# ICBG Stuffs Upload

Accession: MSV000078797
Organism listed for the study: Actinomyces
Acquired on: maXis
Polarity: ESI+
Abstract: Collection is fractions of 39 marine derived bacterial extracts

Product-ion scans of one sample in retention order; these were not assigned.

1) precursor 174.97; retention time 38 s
s [above 30% of base peak]:
138.95, 156.96, 174.97
m [10-30%]:
98.46, 106.96, 120.95, 124.97, 125.97, 139.95, 140.96

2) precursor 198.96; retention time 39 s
s [above 30% of base peak]:
120.95, 138.95, 156.96, 174.97, 176.98
m [10-30%]:
134.94, 155.50, 162.94, 168.96, 194.91

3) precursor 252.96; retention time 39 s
s [above 30% of base peak]:
198.93, 216.94, 234.95, 252.97
m [10-30%]:
54.78, 180.92, 183.91, 186.10, 199.93, 208.93

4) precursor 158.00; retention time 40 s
s [above 30% of base peak]:
88.95, 97.96, 106.97, 115.97, 116.93, 124.97, 125.47, 133.98, 134.48, 142.99

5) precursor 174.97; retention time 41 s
s [above 30% of base peak]:
120.94, 124.98, 138.95, 141.59, 142.98, 156.96, 157.97, 174.97
m [10-30%]:
98.22, 122.95

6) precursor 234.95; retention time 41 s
s [above 30% of base peak]:
67.75, 146.94, 152.95, 159.12, 169.46, 198.93, 216.94, 223.93, 231.93, 234.95

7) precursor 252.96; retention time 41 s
s [above 30% of base peak]:
198.93, 216.94, 218.94, 234.95
m [10-30%]:
180.92, 189.95, 235.95, 238.92, 243.91, 252.95

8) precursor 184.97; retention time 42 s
s [above 30% of base peak]:
97.96, 106.96, 115.97, 124.97, 133.98, 138.96, 142.99, 148.95
m [10-30%]:
143.48, 143.99

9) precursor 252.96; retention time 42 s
s [above 30% of base peak]:
180.92, 182.92, 185.93, 198.93, 208.93, 216.94, 218.94, 234.95, 236.95, 252.95

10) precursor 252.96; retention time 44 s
s [above 30% of base peak]:
198.93, 216.94, 218.93, 234.95, 235.95, 252.95
m [10-30%]:
112.93, 160.91, 200.92, 208.93

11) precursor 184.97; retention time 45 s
s [above 30% of base peak]:
88.95, 106.96, 115.97, 124.97, 133.98
m [10-30%]:
97.96, 107.47, 123.80, 142.99, 149.49

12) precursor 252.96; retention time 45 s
s [above 30% of base peak]:
198.93, 216.94, 234.95
m [10-30%]:
107.03, 174.98, 199.93, 202.90, 202.93, 235.94, 236.94

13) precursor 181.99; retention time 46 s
s [above 30% of base peak]:
45.45, 97.96, 115.97, 118.94, 133.98, 134.98, 138.95, 142.99, 173.34, 174.98

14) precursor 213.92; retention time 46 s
s [above 30% of base peak]:
115.97, 124.97, 133.98
m [10-30%]:
53.54, 125.97, 126.47, 126.97, 134.94, 160.95, 172.97

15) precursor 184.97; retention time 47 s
s [above 30% of base peak]:
97.96, 115.97, 124.98, 133.98, 142.99
m [10-30%]:
88.96, 106.96, 107.96, 164.96, 172.96

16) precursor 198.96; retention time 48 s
s [above 30% of base peak]:
122.95, 139.95, 156.96, 174.97
m [10-30%]:
50.09, 61.45, 138.96, 142.40, 157.96, 176.98

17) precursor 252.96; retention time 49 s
s [above 30% of base peak]:
180.92, 198.92, 199.92, 200.92, 216.93, 234.95, 252.96
m [10-30%]:
105.18, 118.73, 148.94

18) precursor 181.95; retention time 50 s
s [above 30% of base peak]:
86.98, 97.96, 106.97, 116.94, 120.98, 124.97, 133.98, 136.95, 142.98, 163.96

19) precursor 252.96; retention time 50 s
s [above 30% of base peak]:
180.92, 198.93, 208.93, 216.94, 234.95, 235.96, 236.94
m [10-30%]:
209.93, 217.95, 252.95

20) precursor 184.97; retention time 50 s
s [above 30% of base peak]:
53.16, 89.45, 97.96, 115.97, 124.97, 125.98, 127.48, 133.98, 138.96, 156.95

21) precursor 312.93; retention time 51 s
s [above 30% of base peak]:
258.90, 269.92, 276.91, 277.91, 294.92, 312.93
m [10-30%]:
158.94, 251.91, 264.86, 290.90

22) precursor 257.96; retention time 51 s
s [above 30% of base peak]:
134.98, 216.94, 234.94
m [10-30%]:
111.15, 168.92, 194.28, 198.92, 208.98, 236.95, 238.41

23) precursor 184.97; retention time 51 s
s [above 30% of base peak]:
55.54, 88.95, 111.96, 115.97, 116.97, 124.97, 125.98, 133.98, 134.94, 142.99

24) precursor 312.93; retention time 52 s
s [above 30% of base peak]:
144.91, 158.09, 224.37, 228.89, 230.93, 269.92, 277.90, 278.91, 294.91, 296.94

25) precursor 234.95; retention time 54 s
s [above 30% of base peak]:
82.26, 128.02, 165.90, 168.92, 174.96, 180.92, 198.93, 201.95, 216.94, 234.95

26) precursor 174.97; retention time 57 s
s [above 30% of base peak]:
51.13, 106.99, 115.97, 134.00, 138.95, 142.99, 152.95, 156.96, 164.48, 174.97

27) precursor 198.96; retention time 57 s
s [above 30% of base peak]:
120.94, 138.95, 156.96, 158.97, 174.97
m [10-30%]:
47.91, 111.86, 113.88, 140.96, 176.98

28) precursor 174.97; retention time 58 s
s [above 30% of base peak]:
138.95, 140.95, 156.96, 158.97, 174.97
m [10-30%]:
120.95, 124.98, 141.64, 143.99, 166.96

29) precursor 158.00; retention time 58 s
s [above 30% of base peak]:
97.96, 98.96, 106.96, 116.93, 124.97, 133.97, 142.99
m [10-30%]:
116.47, 125.48, 125.97

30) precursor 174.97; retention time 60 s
s [above 30% of base peak]:
97.96, 107.97, 124.98, 132.94, 133.98, 134.94, 138.95, 140.22, 156.96, 174.97

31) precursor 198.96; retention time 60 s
s [above 30% of base peak]:
116.47, 116.93, 138.96, 156.97, 174.97
m [10-30%]:
108.70, 134.94, 157.97, 162.98, 168.93

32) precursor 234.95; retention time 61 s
s [above 30% of base peak]:
82.90, 134.94, 168.93, 182.92, 193.95, 198.93, 200.93, 216.12, 216.94, 234.94

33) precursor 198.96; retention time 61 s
s [above 30% of base peak]:
48.15, 54.64, 107.38, 120.95, 122.95, 135.60, 154.84, 156.97, 158.97, 174.97

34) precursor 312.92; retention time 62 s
s [above 30% of base peak]:
216.38, 258.89, 261.69, 276.91, 281.41, 294.92, 295.92
m [10-30%]:
260.96, 273.90, 296.91

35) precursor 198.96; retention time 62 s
s [above 30% of base peak]:
134.94, 138.96, 156.96, 174.98
m [10-30%]:
122.95, 140.96, 158.94, 158.97, 175.97, 176.98

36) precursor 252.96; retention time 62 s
s [above 30% of base peak]:
180.93, 198.93, 216.94, 234.95
m [10-30%]:
201.94, 206.41, 230.93, 235.95, 236.95, 252.95

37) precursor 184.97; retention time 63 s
s [above 30% of base peak]:
106.96, 124.97, 142.98, 145.95, 152.95
m [10-30%]:
75.90, 126.97, 133.98, 134.48, 134.99

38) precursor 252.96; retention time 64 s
s [above 30% of base peak]:
180.92, 198.93, 216.94, 234.95
m [10-30%]:
150.93, 192.66, 193.96, 213.92, 236.95, 252.96

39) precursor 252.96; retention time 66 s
s [above 30% of base peak]:
198.93, 234.95
m [10-30%]:
138.97, 180.92, 191.94, 200.93, 208.92, 216.94, 235.96, 252.96

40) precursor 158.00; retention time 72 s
s [above 30% of base peak]:
97.96, 124.97, 133.98, 134.94, 142.98, 143.48
m [10-30%]:
90.96, 116.93, 125.48, 146.97

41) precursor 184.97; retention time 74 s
s [above 30% of base peak]:
115.97, 124.97, 132.11, 133.98, 143.00
m [10-30%]:
99.66, 106.96, 107.47, 116.47, 116.97

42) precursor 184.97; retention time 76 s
s [above 30% of base peak]:
79.40, 89.46, 97.96, 105.11, 106.96, 122.97, 124.98, 133.98, 170.96, 174.97

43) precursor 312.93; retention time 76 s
s [above 30% of base peak]:
145.92, 174.25, 204.63, 210.93, 258.90, 260.90, 274.43, 276.67, 276.91, 294.92

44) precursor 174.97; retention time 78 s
s [above 30% of base peak]:
114.21, 116.10, 133.98, 134.94, 138.95, 140.96, 142.98, 156.96, 158.97, 174.98

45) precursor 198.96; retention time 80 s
s [above 30% of base peak]:
138.95, 138.97, 156.96, 174.97, 174.99, 176.98
m [10-30%]:
53.47, 140.96, 173.93, 186.95

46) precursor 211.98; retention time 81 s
s [above 30% of base peak]:
97.96, 115.97, 124.97, 133.98, 134.98, 142.99, 163.96
m [10-30%]:
116.95, 136.95, 144.98

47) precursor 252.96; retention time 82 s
s [above 30% of base peak]:
198.93, 216.94, 234.95, 235.95, 236.95
m [10-30%]:
163.46, 180.91, 181.91, 221.93, 252.95

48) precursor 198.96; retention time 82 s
s [above 30% of base peak]:
138.95, 156.96, 174.97
m [10-30%]:
59.82, 120.94, 122.95, 139.95, 157.98, 176.98, 180.95

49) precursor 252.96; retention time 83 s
s [above 30% of base peak]:
198.93, 216.94, 234.95, 236.95, 252.95
m [10-30%]:
165.48, 198.96, 208.93, 217.94, 240.44

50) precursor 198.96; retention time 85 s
s [above 30% of base peak]:
76.21, 120.95, 138.95, 140.96, 156.96, 158.97, 174.97
m [10-30%]:
125.00, 140.99, 147.44

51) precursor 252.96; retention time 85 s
s [above 30% of base peak]:
198.93, 216.94, 234.95, 235.95, 239.42, 252.96
m [10-30%]:
84.77, 156.97, 204.94, 234.99

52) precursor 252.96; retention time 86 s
s [above 30% of base peak]:
198.93, 216.94, 234.95, 252.96
m [10-30%]:
112.92, 180.92, 185.92, 200.93, 235.95, 240.93

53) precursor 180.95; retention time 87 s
s [above 30% of base peak]:
54.94, 91.25, 97.99, 98.94, 100.93, 115.97, 124.98, 128.99, 129.99, 138.99

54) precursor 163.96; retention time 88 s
s [above 30% of base peak]:
116.93, 124.97, 133.98, 142.98
m [10-30%]:
88.95, 99.96, 120.94, 121.03, 135.98, 157.97

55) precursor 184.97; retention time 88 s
s [above 30% of base peak]:
88.96, 97.95, 97.97, 106.96, 124.98, 130.02, 133.88, 133.98, 142.99, 143.98

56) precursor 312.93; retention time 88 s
s [above 30% of base peak]:
222.67, 228.89, 250.92, 276.91, 278.90, 294.92
m [10-30%]:
158.92, 193.93, 256.08, 292.41

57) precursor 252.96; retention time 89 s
s [above 30% of base peak]:
156.97, 180.92, 198.93, 199.93, 216.94, 234.95
m [10-30%]:
138.97, 177.84, 201.94, 241.94

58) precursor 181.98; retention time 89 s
s [above 30% of base peak]:
97.96, 106.97, 111.97, 115.98, 116.46, 124.97, 133.98, 134.94, 142.98, 154.95

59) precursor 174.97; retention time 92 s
s [above 30% of base peak]:
138.95, 156.96, 174.97
m [10-30%]:
102.14, 115.97, 124.97, 127.95, 140.96, 142.99, 158.97

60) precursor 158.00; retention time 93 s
s [above 30% of base peak]:
97.96, 116.93, 124.97, 132.74, 133.98
m [10-30%]:
81.58, 115.97, 116.47, 125.97, 134.94

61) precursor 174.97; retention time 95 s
s [above 30% of base peak]:
58.43, 133.98, 138.95, 145.98, 156.96, 157.97, 174.97
m [10-30%]:
106.96, 142.65, 142.98

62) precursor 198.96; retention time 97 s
s [above 30% of base peak]:
96.03, 120.95, 122.95, 138.95, 139.10, 140.96, 156.96, 174.97
m [10-30%]:
102.77, 158.97

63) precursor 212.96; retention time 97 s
s [above 30% of base peak]:
133.98
m [10-30%]:
116.94, 124.97, 127.92, 127.94, 134.48, 138.96, 142.98, 198.00, 208.94

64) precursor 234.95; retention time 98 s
s [above 30% of base peak]:
73.02, 120.95, 156.99, 173.97, 174.99, 194.91, 198.93, 216.94, 218.94, 234.95

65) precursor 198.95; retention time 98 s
s [above 30% of base peak]:
106.99, 115.97, 116.93, 122.95, 129.05, 138.95, 138.97, 152.10, 156.97, 174.98

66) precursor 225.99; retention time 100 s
s [above 30% of base peak]:
134.10, 138.92, 138.96, 141.95, 149.01, 152.95, 166.44, 171.99, 184.97, 200.92

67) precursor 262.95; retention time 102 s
s [above 30% of base peak]:
77.21, 134.94, 142.98, 150.03, 152.95, 172.93, 198.92, 214.94, 216.94, 234.96

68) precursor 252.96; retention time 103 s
s [above 30% of base peak]:
198.93, 216.94, 234.95, 236.94
m [10-30%]:
149.74, 183.91, 214.92, 235.95, 238.92, 252.96

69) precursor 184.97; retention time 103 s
s [above 30% of base peak]:
62.33, 101.96, 106.96, 115.97, 124.98, 126.98, 133.98, 134.94, 142.98, 163.96

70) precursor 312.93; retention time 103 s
s [above 30% of base peak]:
251.91, 258.89, 276.91, 294.92, 296.90, 309.91, 312.91
m [10-30%]:
78.77, 253.58, 253.91

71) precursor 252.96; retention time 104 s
s [above 30% of base peak]:
108.41, 156.89, 167.92, 180.92, 198.93, 200.92, 216.93, 234.95, 252.96
m [10-30%]:
113.99

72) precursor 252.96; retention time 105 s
s [above 30% of base peak]:
198.93, 216.94, 234.95
m [10-30%]:
83.94, 99.87, 211.89, 212.92, 214.87, 235.95, 236.95

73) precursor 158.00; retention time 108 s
s [above 30% of base peak]:
124.97, 133.98, 134.48, 142.98
m [10-30%]:
48.48, 88.95, 89.95, 107.46, 108.46, 125.24

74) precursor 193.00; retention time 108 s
s [above 30% of base peak]:
112.27, 113.97, 116.93, 134.94, 139.02, 140.96, 152.92, 170.96, 174.97
m [10-30%]:
134.99

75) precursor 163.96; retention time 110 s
s [above 30% of base peak]:
106.97, 115.97, 124.97, 138.96
m [10-30%]:
97.96, 128.94, 133.98, 134.48, 136.96, 141.07

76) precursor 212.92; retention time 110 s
s [above 30% of base peak]:
97.96, 124.97, 133.98
m [10-30%]:
107.97, 115.97, 125.48, 144.04, 150.98, 164.98, 172.97

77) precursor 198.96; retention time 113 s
s [above 30% of base peak]:
120.95, 122.95, 138.95, 156.97, 174.97
m [10-30%]:
74.45, 107.01, 119.86, 138.90, 168.95

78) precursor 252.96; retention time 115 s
s [above 30% of base peak]:
198.93, 216.94, 218.95, 234.95, 236.95, 252.95, 252.97
m [10-30%]:
74.08, 130.82, 217.94

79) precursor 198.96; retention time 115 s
s [above 30% of base peak]:
138.96, 156.96, 174.97, 176.98
m [10-30%]:
56.31, 122.96, 123.60, 125.01, 131.98, 177.00

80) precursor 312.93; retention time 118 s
s [above 30% of base peak]:
169.16, 191.93, 222.90, 239.93, 258.89, 276.90, 278.90, 294.92, 295.92, 312.92

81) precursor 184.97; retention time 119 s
s [above 30% of base peak]:
97.96, 106.96, 124.98, 126.97, 133.98, 135.98, 142.98, 156.98, 163.96, 164.96

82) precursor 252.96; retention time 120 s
s [above 30% of base peak]:
198.93, 216.94, 234.95, 236.94
m [10-30%]:
109.09, 180.92, 199.92, 205.92, 241.41, 252.95

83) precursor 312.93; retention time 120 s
s [above 30% of base peak]:
183.93, 203.91, 237.38, 254.90, 260.92, 276.91, 281.90, 287.91, 294.93, 299.90

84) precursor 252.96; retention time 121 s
s [above 30% of base peak]:
198.93, 199.93, 216.94, 218.93, 234.95
m [10-30%]:
45.77, 53.02, 61.95, 215.76, 236.95

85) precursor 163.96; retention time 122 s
s [above 30% of base peak]:
133.98, 142.99
m [10-30%]:
63.35, 88.95, 89.95, 106.97, 111.04, 115.97, 145.95, 154.95

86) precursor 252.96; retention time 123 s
s [above 30% of base peak]:
198.93, 216.94, 234.95
m [10-30%]:
73.35, 168.93, 199.91, 200.92, 208.93, 217.95, 235.94

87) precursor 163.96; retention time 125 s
s [above 30% of base peak]:
72.53, 97.96, 116.93, 129.46, 133.98, 134.94, 135.48, 156.96
m [10-30%]:
124.97, 135.98

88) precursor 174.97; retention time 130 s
s [above 30% of base peak]:
138.95, 156.96, 157.96, 174.97
m [10-30%]:
50.10, 122.95, 133.98, 134.94, 134.97, 135.47

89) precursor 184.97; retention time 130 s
s [above 30% of base peak]:
106.97, 115.97, 124.98, 133.98, 134.48, 164.96, 174.98
m [10-30%]:
125.47, 142.99, 154.96

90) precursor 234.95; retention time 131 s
s [above 30% of base peak]:
139.95, 140.92, 152.95, 155.92, 178.92, 183.44, 198.93, 199.96, 216.94, 234.95

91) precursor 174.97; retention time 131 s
s [above 30% of base peak]:
106.96, 110.49, 115.97, 120.94, 122.95, 138.95, 142.99, 143.47, 156.97, 174.98

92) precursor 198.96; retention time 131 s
s [above 30% of base peak]:
134.94, 138.95, 140.96, 156.96, 158.97, 174.97, 175.97
m [10-30%]:
49.59, 71.22, 120.95

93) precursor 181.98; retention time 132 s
s [above 30% of base peak]:
97.96, 124.97, 133.98, 134.48, 142.99
m [10-30%]:
51.89, 63.40, 115.97, 134.94, 163.97

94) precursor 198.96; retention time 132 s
s [above 30% of base peak]:
104.54, 138.95, 140.96, 155.91, 174.97
m [10-30%]:
121.95, 122.95, 134.94, 139.95, 175.97

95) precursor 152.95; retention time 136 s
s [above 30% of base peak]:
134.94, 152.96
m [10-30%]:
97.97, 98.47, 116.93, 117.96, 137.00

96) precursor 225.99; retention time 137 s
s [above 30% of base peak]:
99.97, 120.96, 128.94, 138.97, 139.96, 156.97, 169.92, 174.98, 178.91, 184.97

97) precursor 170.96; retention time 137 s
s [above 30% of base peak]:
91.94, 106.96, 109.87, 110.98, 116.93, 124.98, 133.98, 134.94, 136.95, 170.97

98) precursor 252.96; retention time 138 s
s [above 30% of base peak]:
198.93, 200.94, 208.93, 216.94, 234.95, 252.95
m [10-30%]:
82.72, 105.92, 158.40, 236.94

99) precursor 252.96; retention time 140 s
s [above 30% of base peak]:
198.93, 199.93, 216.94, 217.93, 234.95, 236.95, 252.95
m [10-30%]:
172.97, 174.98, 183.92

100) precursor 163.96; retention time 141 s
s [above 30% of base peak]:
97.96, 106.96, 115.97, 120.97, 124.97, 124.99, 133.98, 142.98, 155.47
m [10-30%]:
122.26

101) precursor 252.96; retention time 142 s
s [above 30% of base peak]:
198.93, 216.94, 234.95
m [10-30%]:
130.55, 200.93, 212.92, 217.94, 235.95, 236.95, 252.96

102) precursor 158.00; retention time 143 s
s [above 30% of base peak]:
97.97, 124.97, 133.98, 135.00, 142.98
m [10-30%]:
88.96, 98.45, 99.96, 115.97, 138.96

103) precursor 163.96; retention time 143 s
s [above 30% of base peak]:
97.96, 98.47, 106.96, 115.97, 120.94, 122.96, 127.95, 133.98, 134.95, 156.96

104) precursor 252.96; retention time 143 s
s [above 30% of base peak]:
172.97, 198.92, 216.94, 234.95
m [10-30%]:
49.65, 198.95, 234.99, 235.94, 236.95, 252.96

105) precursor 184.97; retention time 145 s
s [above 30% of base peak]:
97.96, 116.47, 133.98, 134.98, 142.98
m [10-30%]:
50.05, 98.97, 121.94, 124.97, 125.98

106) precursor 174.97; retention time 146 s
s [above 30% of base peak]:
125.98, 156.96, 174.97
m [10-30%]:
124.98, 126.96, 133.97, 136.94, 138.95, 142.99, 143.47

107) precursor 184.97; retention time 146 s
s [above 30% of base peak]:
97.96, 115.97, 133.98, 134.94, 136.94
m [10-30%]:
93.46, 106.96, 107.47, 107.96, 142.98

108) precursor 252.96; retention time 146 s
s [above 30% of base peak]:
180.92, 198.92, 203.94, 216.94, 234.95, 252.96
m [10-30%]:
58.52, 120.67, 174.98, 198.96

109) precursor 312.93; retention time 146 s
s [above 30% of base peak]:
94.81, 105.59, 163.05, 196.92, 260.91, 276.91, 276.98, 294.92, 312.94
m [10-30%]:
204.41

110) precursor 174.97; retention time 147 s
s [above 30% of base peak]:
138.95, 174.97
m [10-30%]:
77.12, 87.09, 106.97, 133.97, 134.94, 139.95, 145.95, 156.96

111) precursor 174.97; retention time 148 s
s [above 30% of base peak]:
124.97, 127.94, 134.94, 138.95, 156.96, 158.97, 174.99
m [10-30%]:
61.41, 152.95, 174.97

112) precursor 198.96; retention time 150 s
s [above 30% of base peak]:
134.92, 140.96, 156.96, 174.98, 176.98
m [10-30%]:
69.16, 134.94, 138.95, 152.95, 157.00

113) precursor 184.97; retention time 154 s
s [above 30% of base peak]:
88.95, 97.96, 106.96, 115.97, 118.93, 124.97, 133.98, 138.96, 142.99, 164.04

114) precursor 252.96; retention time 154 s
s [above 30% of base peak]:
198.93, 216.94, 234.95, 252.95
m [10-30%]:
174.91, 174.99, 180.94, 213.92, 235.95, 236.94

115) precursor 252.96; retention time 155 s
s [above 30% of base peak]:
180.92, 198.93, 216.94, 218.94, 234.95, 252.95
m [10-30%]:
94.16, 97.32, 156.77, 200.92

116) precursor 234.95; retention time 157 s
s [above 30% of base peak]:
120.95, 134.11, 138.96, 174.95, 198.93, 216.94, 234.95
m [10-30%]:
180.92, 200.93, 208.93

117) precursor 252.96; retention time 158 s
s [above 30% of base peak]:
198.93, 199.93, 200.93, 208.93, 216.94, 234.95, 238.92, 252.95
m [10-30%]:
183.91, 198.81

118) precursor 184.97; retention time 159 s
s [above 30% of base peak]:
106.96, 115.97, 124.97, 124.99, 133.98, 138.96, 142.99, 143.48
m [10-30%]:
134.03, 173.97
